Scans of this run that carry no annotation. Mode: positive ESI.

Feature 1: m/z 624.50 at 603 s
133.0843 (25%) 217.0161 (48%) 221.0819 (22%) 235.0929 (21%)
266.9972 (22%) 281.0518 (22%) 285.0423 (30%) 286.0701 (19%)
315.0521 (70%) 355.0709 (79%) 356.0658 (29%) 601.1953 (19%)
603.2189 (28%) 604.3459 (27%) 608.3797 (20%) 609.3046 (19%)
610.1834 (100%) 611.1851 (60%) 611.2980 (43%) 612.1734 (64%)
613.1906 (25%) 613.3109 (31%) 613.4233 (24%) 615.4486 (23%)
617.4710 (39%) 618.3629 (21%) 619.4818 (35%) 620.3798 (27%)

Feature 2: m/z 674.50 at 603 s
217.0183 (22%) 323.1036 (23%) 339.0669 (26%) 355.1266 (100%)
356.1292 (31%) 411.1311 (22%) 429.0925 (44%) 515.0310 (23%)
516.9913 (24%) 554.1981 (28%) 568.1931 (23%) 573.1587 (43%)
589.1276 (40%) 590.1368 (23%) 647.3911 (40%) 648.1607 (38%)
650.1739 (34%) 653.2959 (28%) 655.2711 (28%) 657.2696 (30%)
657.3486 (74%) 658.3517 (52%) 661.3546 (32%) 663.4154 (66%)
664.4177 (35%) 665.4102 (40%) 667.3314 (27%) 669.3204 (73%)

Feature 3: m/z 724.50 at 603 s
133.0857 (19%) 177.0887 (28%) 371.0976 (52%) 654.7557 (15%)
698.7997 (40%) 699.2883 (31%) 699.7888 (29%) 700.2690 (15%)
701.3760 (100%) 702.3748 (44%) 704.3785 (18%) 706.3933 (16%)
707.0496 (20%) 707.4527 (45%) 708.4560 (20%) 709.4364 (17%)
709.7885 (15%) 710.0966 (16%) 710.2823 (18%) 711.3204 (22%)
713.3463 (31%) 715.3547 (56%) 717.3574 (21%) 717.7628 (17%)
718.3871 (18%) 719.4047 (22%) 721.2807 (19%) 721.4249 (18%)

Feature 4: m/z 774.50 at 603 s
751.4670 (52%) 752.3264 (24%) 752.4625 (45%) 753.3120 (25%)
754.4501 (18%) 757.3596 (37%) 758.2195 (34%) 759.2429 (29%)
759.3814 (64%) 760.4692 (47%) 760.9681 (27%) 761.2368 (18%)
761.4608 (38%) 762.4210 (44%) 763.2796 (18%) 763.9232 (29%)
764.4482 (18%) 765.2805 (20%) 765.4565 (21%) 765.8966 (23%)
767.8798 (24%) 768.4906 (100%) 768.8666 (25%) 769.3376 (20%)
769.5148 (27%) 770.4851 (18%) 770.9237 (34%) 772.9572 (23%)

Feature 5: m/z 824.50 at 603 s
801.3887 (55%) 803.3981 (64%) 803.9094 (63%) 804.4009 (46%)
804.4916 (59%) 804.7079 (49%) 804.9898 (69%) 805.4312 (81%)
806.4150 (73%) 807.2881 (49%) 808.4213 (58%) 809.4879 (47%)
814.9509 (57%) 815.4602 (100%) 816.0981 (57%) 816.3060 (48%)
816.4943 (77%) 817.4244 (62%) 818.4728 (44%)

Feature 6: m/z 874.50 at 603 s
848.5191 (35%) 852.2741 (45%) 856.2899 (33%) 857.3020 (35%)
857.5238 (49%) 857.7087 (40%) 858.9821 (59%) 859.4698 (59%)
859.7169 (40%) 859.9719 (44%) 860.1287 (38%) 860.3434 (32%)
860.4924 (60%) 860.7422 (40%) 860.9369 (44%) 861.4700 (33%)
862.4668 (42%) 863.9515 (35%) 864.3109 (33%) 865.7693 (32%)
866.3004 (42%) 869.4432 (81%) 869.5264 (34%) 869.9509 (100%)
870.3063 (35%) 870.4576 (87%) 870.5319 (35%) 872.5352 (44%)

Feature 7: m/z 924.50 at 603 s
900.3518 (62%) 900.7452 (56%) 901.5300 (58%) 901.7604 (70%)
903.0217 (58%) 904.0516 (60%) 904.5580 (54%) 904.7905 (95%)
905.0408 (81%) 905.3558 (58%) 906.2258 (68%) 906.5546 (58%)
907.2998 (58%) 908.2791 (56%) 908.4524 (56%) 908.5640 (54%)
908.6912 (56%) 908.8170 (100%) 909.0616 (83%) 910.8047 (50%)
911.3422 (81%) 911.7583 (54%) 914.3001 (56%) 918.0335 (81%)
919.5665 (85%) 921.5710 (63%) 922.3210 (62%) 922.5789 (69%)

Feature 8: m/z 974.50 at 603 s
946.3471 (69%) 948.3401 (52%) 949.8490 (54%) 951.3191 (53%)
951.5776 (59%) 953.1239 (64%) 953.3493 (54%) 953.8458 (46%)
956.5857 (47%) 958.0860 (52%) 958.5958 (54%) 960.1010 (44%)
960.6060 (50%) 960.8367 (47%) 963.1160 (47%) 963.8506 (53%)
964.1110 (50%) 964.3494 (100%) 964.6031 (86%) 964.8503 (50%)
965.1074 (58%) 965.5807 (73%) 966.5502 (62%) 967.5846 (44%)
969.3367 (75%) 970.6018 (48%) 971.3578 (50%) 972.3472 (75%)

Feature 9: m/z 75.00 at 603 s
53.0022 (13%) 53.0374 (8%) 55.0528 (10%) 59.0503 (100%)
60.0478 (7%) 60.0808 (11%) 61.0385 (23%) 67.0557 (6%)
69.0431 (24%) 70.0654 (7%) 72.0803 (9%) 73.0664 (6%)

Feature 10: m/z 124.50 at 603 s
58.0331 (6%) 58.0657 (74%) 59.0498 (26%) 59.0728 (16%)
65.0395 (13%) 70.0659 (15%) 72.0813 (13%) 73.0650 (20%)
77.0387 (12%) 79.0529 (6%) 80.0524 (7%) 84.0462 (7%)
90.0533 (6%) 91.0562 (13%) 93.0619 (9%) 95.0558 (7%)
100.0745 (8%) 103.0538 (10%) 107.0750 (12%) 109.0126 (10%)
111.0783 (6%) 114.0911 (12%) 118.0859 (100%) 119.0353 (6%)
120.0800 (6%) 121.0317 (14%) 121.0900 (6%) 122.0932 (11%)

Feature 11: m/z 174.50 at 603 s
59.0479 (5%) 73.0642 (8%) 77.0381 (4%) 85.0277 (4%)
103.0506 (15%) 105.0677 (4%) 120.0776 (4%) 128.0607 (6%)
130.0643 (100%) 131.0682 (12%) 132.0790 (4%) 135.0427 (10%)
135.1024 (4%) 139.0775 (4%) 149.0209 (12%) 151.1079 (4%)
162.1104 (21%) 163.0376 (8%) 163.1260 (6%)

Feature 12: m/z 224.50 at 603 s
55.0523 (12%) 73.0639 (26%) 77.0376 (10%) 91.0527 (18%)
93.0684 (16%) 121.0641 (14%) 121.0995 (11%) 129.0682 (16%)
131.0948 (16%) 135.1148 (11%) 143.0824 (10%) 145.0995 (15%)
149.0225 (62%) 158.0263 (10%) 159.0648 (27%) 165.0545 (20%)
177.0517 (12%) 177.1277 (10%) 205.1566 (69%) 206.1634 (16%)
207.1608 (29%) 208.1317 (11%) 217.1056 (27%) 218.2107 (100%)
219.0731 (12%) 219.2095 (12%) 220.1805 (18%) 222.1102 (12%)

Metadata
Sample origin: Homo sapiens
Instrument: TripleTOF 5600+
Run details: material: serum; method: SWATH positive mode; clinical group: NASH with hepatocellular carcinoma
Project: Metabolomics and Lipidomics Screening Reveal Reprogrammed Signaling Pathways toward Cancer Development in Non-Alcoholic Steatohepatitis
